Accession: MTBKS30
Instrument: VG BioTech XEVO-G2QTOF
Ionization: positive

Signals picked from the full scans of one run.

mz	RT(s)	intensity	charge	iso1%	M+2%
67.020	46	4.0e1	-	-	-
163.038	162	3.5e2	-	-	-
393.057	186	1.4e2	-	-	-
133.100	261	2.0e2	-	-	-
493.191	317	4.7e2	-	-	-
494.186	317	1.8e2	-	-	-
527.192	329	1.8e3	1	22	-
1153.343	330	2.2e2	-	-	-
511.186	353	1.3e2	-	-	-
484.198	353	1.3e2	-	-	-
97.967	789	1.2e2	-	-	-
97.970	793	1.4e2	-	-	-
141.957	806	9.1e1	-	-	-
100.930	848	5.4e1	-	-	-
